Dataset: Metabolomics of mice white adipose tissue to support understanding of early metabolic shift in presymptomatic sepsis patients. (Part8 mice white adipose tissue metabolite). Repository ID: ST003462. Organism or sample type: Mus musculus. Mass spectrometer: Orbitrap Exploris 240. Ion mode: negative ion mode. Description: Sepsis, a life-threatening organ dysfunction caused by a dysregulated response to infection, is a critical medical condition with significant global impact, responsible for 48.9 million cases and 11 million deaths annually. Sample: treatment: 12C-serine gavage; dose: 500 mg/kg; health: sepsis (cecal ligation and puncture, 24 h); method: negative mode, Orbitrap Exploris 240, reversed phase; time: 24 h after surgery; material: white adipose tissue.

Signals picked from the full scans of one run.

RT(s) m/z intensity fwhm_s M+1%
164 119.908 8.1e4 6 -
164 210.879 6.5e4 111 -
164 173.876 3.8e4 93 -
165 216.870 4.6e4 38 -
165 159.860 3.8e4 125 -
172 133.907 1.1e5 4 -
172 145.941 4.7e4 7 -
172 218.868 2.6e4 13 -
178 244.884 2.9e4 79 -
180 656.715 1.2e5 87 -
181 496.790 5.4e4 114 -
182 275.919 7.8e4 114 -
182 500.785 4.8e4 92 -
182 117.929 3.7e4 90 -
184 145.941 4.7e4 13 -
185 102.933 7.4e4 3 -
186 218.868 3.3e4 16 -
187 102.933 7.0e4 3 -
193 216.870 3.8e4 34 -
193 101.934 3.2e4 6 -
194 163.897 3.1e4 5 -
196 133.907 1.2e5 32 -
199 102.934 7.6e4 22 -
200 242.078 4.0e4 6 -
202 218.868 2.8e4 33 -
206 657.717 4.2e4 79 -
206 646.686 3.0e4 41 -
207 205.936 5.5e4 125 -
207 654.720 3.6e4 76 -
208 122.894 6.3e4 173 -
209 455.787 4.1e4 112 -
210 133.907 1.1e5 8 -
211 261.851 2.9e4 62 -
211 101.934 2.8e4 11 -
212 102.933 7.3e4 3 -
215 155.910 5.6e4 113 -
218 208.935 2.8e4 27 -
219 484.790 3.6e4 111 -
219 342.825 2.8e4 84 -
224 216.870 3.9e4 34 -
225 85.947 6.2e4 26 -
225 119.907 5.8e4 5 -
225 99.926 2.9e4 11 -
225 101.934 2.6e4 8 -
226 165.005 7.7e4 4 -
227 556.720 3.4e4 13 -
227 509.797 3.1e4 32 -
228 453.786 7.1e4 111 -
229 220.909 6.4e4 113 -
229 216.872 4.1e4 7 -
229 161.926 3.7e4 107 -
229 133.907 1.1e5 9 -
229 267.887 3.8e4 69 -
229 218.868 2.8e4 15 -
230 224.921 2.6e4 34 -
232 128.878 5.2e4 7 -
233 145.941 5.4e4 67 -
234 133.907 9.6e4 5 -
234 192.929 4.8e4 129 -
234 611.718 4.4e4 87 -
234 521.774 2.7e4 23 -
235 102.934 8.2e4 34 -
240 274.859 8.1e4 93 21
240 98.907 5.5e4 11 -
240 339.838 5.3e4 7 -
240 305.870 3.5e4 18 -
240 143.952 3.3e4 8 -
240 185.845 3.0e4 11 -
240 593.937 2.9e4 8 -
240 606.944 1.2e5 7 32
240 349.868 9.1e4 8 -
240 298.050 8.5e4 6 -
240 267.012 7.7e4 5 -
240 343.031 6.4e4 6 -
240 302.989 4.9e4 7 -
240 229.937 4.3e4 10 -
240 548.939 3.4e4 8 -
240 560.939 3.2e4 6 -
240 320.864 3.2e4 11 -
240 434.011 3.0e4 7 -
241 432.011 9.6e4 5 -
241 103.920 8.0e4 54 -
241 233.051 4.2e4 5 -
241 242.091 4.2e4 5 -
241 577.941 3.6e4 5 -
241 484.189 3.6e4 4 -
241 256.119 3.5e4 5 -
241 589.942 3.4e4 5 -
241 258.085 3.4e4 5 -
241 149.887 2.9e4 9 -
242 283.077 1.2e5 5 -
242 520.376 1.2e5 3 -
242 378.229 1.2e5 4 -
242 475.377 9.3e4 3 -
242 266.023 8.8e4 4 -
242 403.008 8.0e4 7 17
242 424.235 7.7e4 4 -
242 702.096 6.8e4 4 37
242 589.369 5.6e4 3 -
242 397.277 5.6e4 3 -
242 344.039 5.5e4 4 -
242 447.206 5.4e4 4 -
242 303.071 5.4e4 3 -
242 369.189 5.3e4 4 -
242 87.925 5.2e4 9 -
242 474.370 5.0e4 3 -
242 416.201 5.0e4 4 -
242 397.214 4.3e4 4 -
242 268.020 4.3e4 5 -
242 326.206 4.3e4 4 -
242 398.006 4.2e4 5 -
242 393.202 4.2e4 3 -
242 377.223 3.9e4 3 -
242 106.944 3.8e4 25 -
242 230.047 3.8e4 5 -
242 327.084 3.8e4 5 -
242 140.150 3.7e4 5 -
242 543.158 3.7e4 4 -
242 638.310 3.7e4 3 -
242 527.162 3.6e4 4 -
242 730.090 3.3e4 4 -
242 383.233 3.3e4 4 -
242 89.941 3.2e4 6 -
242 239.087 3.1e4 4 -
242 443.220 2.9e4 4 -
242 335.055 2.8e4 5 -
242 289.029 2.6e4 3 -
242 273.049 2.6e4 5 -
242 265.015 1.2e5 6 -
242 378.212 9.9e4 4 -
242 335.228 8.3e4 4 -
242 240.076 6.4e4 5 -
242 302.063 6.2e4 6 -
242 424.217 5.7e4 4 -
242 330.072 4.3e4 5 -
242 189.858 4.2e4 9 -
242 299.058 4.1e4 4 -
242 185.947 3.7e4 9 -
242 519.368 3.6e4 3 -
242 443.004 3.5e4 5 -
242 442.016 3.3e4 4 -
242 701.091 3.0e4 3 -
242 588.364 3.0e4 3 -
242 257.078 2.9e4 5 -
242 309.070 2.8e4 5 -
242 292.034 2.6e4 4 -
243 128.878 1.1e5 8 -
243 493.211 7.6e4 5 -
243 274.038 7.6e4 5 -
243 138.907 7.1e4 9 -
243 188.941 7.0e4 8 24
243 187.861 6.4e4 10 -
243 213.918 5.8e4 8 -
243 300.992 5.2e4 6 -
243 183.848 4.7e4 10 -
243 92.920 4.7e4 7 -
243 293.082 2.9e4 5 -
244 164.836 8.0e4 9 -
244 158.908 6.8e4 24 -
244 153.900 5.3e4 10 -
244 283.060 4.6e4 3 -
244 248.887 3.9e4 10 -
244 352.054 3.5e4 6 -
244 238.858 3.5e4 11 -
244 201.071 3.3e4 29 -
244 343.995 9.0e4 28 12
245 203.889 4.1e4 19 -
247 455.758 3.6e4 33 -
248 252.916 1.2e5 27 -
248 169.907 6.6e4 15 -
248 224.921 2.9e4 12 -
249 133.907 1.2e5 10 -
249 189.871 1.2e5 13 -
249 173.926 1.1e5 7 -
249 242.887 9.2e4 14 -
249 275.919 8.9e4 14 -
249 85.947 8.3e4 7 -
249 143.884 7.7e4 12 -
249 220.909 6.7e4 16 -
249 119.908 5.3e4 4 -
249 157.863 5.0e4 10 -
249 455.787 3.9e4 81 28
249 181.907 3.4e4 13 -
249 159.860 3.4e4 14 -
249 315.864 3.3e4 20 -
249 115.921 3.2e4 9 -
249 267.887 3.2e4 9 -
249 101.934 2.8e4 4 -
249 163.897 2.6e4 8 -
251 155.910 5.2e4 16 -
251 190.888 3.7e4 46 -
252 213.873 1.3e5 27 -
252 352.853 1.2e5 12 -
252 91.912 9.9e4 29 -
252 265.890 9.2e4 27 -
252 210.879 5.5e4 13 -
252 463.793 5.3e4 21 34
252 171.879 4.9e4 13 -
252 117.936 4.1e4 128 -
252 130.936 3.9e4 8 -
252 216.870 3.9e4 12 -
252 332.796 3.3e4 10 -
252 244.884 3.3e4 13 -
252 261.851 3.1e4 12 -
252 134.895 3.1e4 8 -
252 235.942 2.7e4 14 -
253 303.913 1.2e5 26 -
253 656.715 1.2e5 19 30
253 498.785 7.9e4 27 19
253 611.718 5.2e4 18 32
253 309.856 5.0e4 28 -
253 295.882 4.3e4 27 -
253 342.825 3.2e4 11 -
253 469.781 2.9e4 9 -
253 465.787 1.2e5 62 -
253 240.872 5.9e4 27 -
253 654.720 3.5e4 12 57
254 156.895 5.0e4 43 -
254 161.894 3.9e4 34 -
254 158.893 3.9e4 12 -
255 646.686 2.8e4 26 -
255 188.888 2.6e4 25 -
255 461.795 4.0e4 25 -
255 512.794 3.8e4 25 26
256 305.861 2.8e4 60 -
257 234.927 6.6e4 3 -
257 263.866 4.5e4 166 -
260 599.717 3.2e4 45 -
260 316.801 4.1e4 9 -
262 195.811 9.3e4 12 -
262 285.853 6.5e4 12 -
262 137.036 5.5e4 4 -
262 253.965 4.4e4 10 -
263 197.808 1.1e5 5 -
263 123.878 1.0e5 27 -
263 283.856 8.9e4 10 -
263 199.805 4.7e4 5 -
263 119.907 3.0e4 5 -
263 232.859 2.7e4 6 -
267 453.786 8.5e4 85 -
268 216.871 4.1e4 24 -
268 119.908 4.0e4 4 -
271 193.944 1.0e5 3 -
271 203.973 6.7e4 3 -
271 219.009 6.2e4 3 -
271 250.911 4.7e4 3 -
271 231.899 4.7e4 3 -
271 212.882 4.4e4 15 -
271 305.921 3.9e4 3 -
271 260.940 3.6e4 3 -
271 254.924 3.5e4 3 -
271 315.950 3.5e4 2 -
271 225.910 3.4e4 5 -
271 245.967 3.4e4 2 -
271 195.941 3.3e4 3 -
271 235.938 2.9e4 3 -
271 287.916 2.8e4 3 -
272 191.020 4.4e4 17 -
274 248.925 1.3e5 3 -
274 250.922 9.0e4 3 -
274 296.957 5.1e4 3 -
276 138.860 2.7e4 32 -
277 281.036 1.2e5 2 -
277 403.904 1.0e5 3 -
277 405.901 9.0e4 3 -
277 342.987 8.7e4 2 -
277 359.031 7.6e4 2 -
277 390.934 6.1e4 2 -
277 371.921 5.9e4 3 -
280 195.913 2.9e4 68 -
280 230.843 6.5e4 25 -
280 119.907 4.0e4 4 -
287 185.884 4.2e4 78 -
287 137.036 3.5e4 16 -
289 185.875 3.7e4 18 -
290 295.882 4.2e4 31 -
292 165.844 7.4e4 26 -
292 177.845 3.2e4 31 -
292 179.842 3.0e4 16 -
292 247.885 2.9e4 75 -
292 184.856 2.6e4 14 -
292 195.811 8.5e4 25 -
292 228.846 8.4e4 25 -
292 199.805 5.5e4 19 -
292 218.868 2.8e4 37 -
295 255.822 9.0e4 73 -
295 157.899 4.7e4 18 -
295 277.877 2.9e4 40 -
296 203.886 4.8e4 18 -
297 128.871 2.7e4 30 -
297 259.816 3.9e4 71 -
297 214.880 3.0e4 47 -
298 267.848 4.8e4 76 -
299 133.907 9.9e4 11 -
300 275.880 6.4e4 76 -
304 429.912 6.9e4 3 -
304 427.915 6.5e4 3 -
304 325.108 5.8e4 3 -
304 512.929 5.7e4 3 -
304 335.061 4.6e4 3 -
304 395.932 4.3e4 3 -
304 469.955 3.2e4 3 -
304 256.955 1.0e5 63 -
304 360.071 6.3e4 3 -
306 229.902 5.2e4 6 -
306 227.879 2.6e4 26 -
307 227.905 6.0e4 22 -
307 237.934 5.3e4 23 -
307 213.873 1.1e5 25 -
307 195.811 8.8e4 26 -
307 199.805 5.2e4 10 -
307 150.876 4.0e4 25 -
307 203.844 3.9e4 5 -
307 246.965 3.8e4 81 -
307 173.876 3.1e4 19 -
308 197.808 1.1e5 26 -
308 165.844 7.9e4 26 -
308 283.856 7.1e4 25 -
308 122.894 6.6e4 26 -
308 230.843 5.8e4 26 -
308 157.863 4.2e4 11 -
309 257.819 9.0e4 26 -
309 265.851 7.5e4 77 -
309 174.829 3.2e4 48 -
310 257.914 8.2e4 89 -
310 207.976 4.8e4 74 -
310 228.960 3.2e4 26 -
311 369.976 5.9e4 2 -
312 494.790 9.4e4 88 -
312 466.792 4.0e4 83 -
312 486.786 3.1e4 21 -
312 724.703 3.0e4 25 -
313 227.902 3.1e4 19 -
315 472.834 3.9e4 22 -
316 142.051 2.7e4 3 -
317 228.846 8.4e4 26 -
318 159.897 4.0e4 17 -
318 223.840 3.6e4 68 -
318 556.720 3.6e4 40 -
319 285.909 4.0e4 99 -
319 337.861 4.5e4 23 -
319 275.906 2.9e4 22 -
320 554.720 7.4e4 19 -
320 98.907 5.2e4 22 -
320 159.887 2.7e4 39 -
321 338.859 9.9e4 84 -
321 283.069 6.1e4 3 -
321 534.805 2.6e4 27 -
322 173.926 1.2e5 6 -
322 293.885 1.1e5 26 -
322 213.915 1.0e5 25 -
322 119.908 9.4e4 3 -
322 85.947 8.8e4 4 -
322 352.853 8.6e4 25 -
322 265.890 6.3e4 25 -
322 169.925 6.2e4 26 -
322 285.853 5.8e4 9 -
322 289.934 5.3e4 19 -
322 275.918 4.8e4 25 -
322 101.934 4.7e4 5 -
322 210.879 4.6e4 24 -
322 420.841 3.4e4 24 -
322 218.868 3.3e4 19 -
322 115.921 3.2e4 10 -
322 224.921 3.0e4 19 -
322 130.937 2.8e4 13 -
322 234.856 2.6e4 24 -
322 163.897 2.6e4 6 -
322 102.934 6.9e4 125 -
322 234.924 5.5e4 19 -
322 408.789 4.6e4 9 -
322 327.831 2.8e4 26 -
323 533.775 4.7e4 51 -
323 534.780 3.0e4 38 -
324 299.825 2.6e4 8 -
325 170.833 1.2e5 56 -
325 482.790 8.1e4 38 24
325 248.887 7.6e4 23 -
325 185.845 6.8e4 41 -
325 203.906 5.6e4 28 -
325 326.903 2.7e4 18 -
325 210.867 2.6e4 16 -
325 476.776 7.2e4 9 -
325 316.801 6.9e4 26 -
325 258.916 6.5e4 40 -
325 466.817 4.7e4 24 -
325 199.887 3.6e4 22 -
325 325.833 3.5e4 21 -
325 421.796 2.6e4 21 -
326 231.871 1.2e5 79 -
326 328.828 8.1e4 23 -
326 207.919 7.8e4 23 -
326 404.846 5.1e4 22 -
326 298.835 4.9e4 19 -
326 318.798 4.5e4 26 -
326 349.837 4.2e4 20 -
326 340.836 3.8e4 22 -
326 375.843 3.7e4 26 -
326 252.830 3.4e4 23 -
326 155.897 3.3e4 23 -
